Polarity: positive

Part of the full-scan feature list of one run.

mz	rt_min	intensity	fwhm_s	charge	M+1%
765.467	16.08	4.7e1	8	-	-
383.261	16.08	4.3e1	4	-	-
729.455	16.08	4.0e1	7	-	-
190.957	16.08	3.5e1	16	-	-
182.192	16.08	3.0e1	7	-	-
383.364	16.08	7.1e1	13	-	-
760.498	16.08	4.5e1	4	-	-
755.514	16.09	5.7e1	6	-	-
435.284	16.09	3.0e1	5	-	-
383.358	16.10	6.7e1	7	-	-
758.563	16.10	5.1e1	10	1	38
716.512	16.10	3.4e1	6	-	-
715.473	16.12	4.4e1	4	-	-
818.489	16.12	3.9e1	4	-	-
673.423	16.12	3.8e1	7	-	-
649.407	16.12	3.3e1	3	-	-
282.275	16.12	3.0e1	11	-	-
108.907	16.13	9.0e1	56	-	-
859.501	16.13	7.0e1	4	1	62
817.478	16.13	4.6e1	6	-	-
712.456	16.13	7.4e1	13	-	-
188.960	16.13	4.5e1	18	-	-
103.958	16.13	4.5e1	79	-	-
581.892	16.13	3.2e1	4	-	-
714.472	16.14	9.1e1	14	-	-
317.208	16.14	5.5e1	8	-	-
451.286	16.14	3.9e1	6	-	-
336.325	16.15	1.3e2	5	-	-
316.201	16.15	4.6e1	6	-	-
783.564	16.15	4.5e1	5	-	-
313.265	16.15	3.6e1	4	-	-
651.437	16.15	3.3e1	4	-	-
401.287	16.15	3.1e1	10	-	-
106.907	16.16	1.0e2	46	-	-
102.128	16.16	9.2e1	59	-	-
802.530	16.16	5.4e1	8	-	-
713.458	16.16	3.4e1	7	-	-
688.410	16.16	3.1e1	7	1	59
562.363	16.16	2.9e1	3	-	-
599.420	16.17	9.7e1	6	-	-
600.416	16.17	8.8e1	7	-	-
653.303	16.17	6.4e1	3	-	-
537.871	16.17	3.9e1	6	-	-
724.486	16.17	3.5e1	8	-	-
778.516	16.17	3.5e1	6	-	-
595.471	16.17	3.5e1	7	-	-
674.442	16.18	8.3e1	11	-	-
672.425	16.18	7.4e1	26	-	-
383.254	16.18	4.9e1	6	1	35
349.250	16.18	4.8e1	3	-	-
557.406	16.18	4.1e1	7	2	50
565.407	16.18	3.9e1	5	-	-
315.194	16.18	3.8e1	4	-	-
540.351	16.18	3.2e1	5	-	-
584.419	16.19	1.0e2	3	-	-
583.417	16.19	9.8e1	5	-	-
567.419	16.19	8.6e1	4	-	-
615.410	16.19	5.6e1	5	-	-
391.280	16.19	5.4e1	9	-	-
142.098	16.19	3.9e1	24	-	-
633.406	16.19	3.6e1	4	-	-
283.206	16.19	3.5e1	5	-	-
647.397	16.19	3.0e1	6	-	-
489.341	16.19	3.0e1	5	-	-
585.429	16.19	8.1e1	4	-	-
570.503	16.19	5.6e1	6	-	-
620.261	16.19	4.5e1	4	-	-
618.421	16.19	3.9e1	10	-	-
177.056	16.19	3.6e1	16	-	-
535.388	16.19	3.5e1	5	2	69
631.408	16.19	3.4e1	5	-	-
713.469	16.20	3.7e1	8	-	-
518.338	16.20	3.4e1	3	2	41
273.167	16.20	3.1e1	7	-	-
367.330	16.22	5.2e1	4	-	-
1013.707	16.22	3.4e1	7	-	-
738.557	16.23	6.2e1	4	-	-
513.384	16.23	3.7e1	6	-	-
182.194	16.23	3.2e1	9	-	-
554.510	16.24	7.6e1	4	1	52
367.340	16.24	4.3e1	5	-	-
581.244	16.26	5.1e1	3	-	-
628.279	16.26	3.1e1	3	-	-
677.263	16.27	9.9e1	5	-	-
643.288	16.27	9.2e1	3	-	-
659.280	16.27	8.7e1	5	-	-
722.279	16.27	4.5e1	8	-	-
707.292	16.28	8.5e1	6	-	-
283.144	16.28	6.2e1	7	-	-
661.271	16.28	5.9e1	7	-	-
304.130	16.28	3.0e1	6	-	-
691.295	16.29	9.6e1	7	1	65
659.289	16.29	9.0e1	5	-	-
613.956	16.29	7.8e1	5	-	-
1227.565	16.29	7.6e1	3	-	-
1280.569	16.29	7.3e1	5	-	-
1251.549	16.29	7.2e1	6	1	93
744.288	16.29	6.9e1	4	-	-
925.649	16.29	5.6e1	5	-	-
727.276	16.29	4.9e1	4	-	-
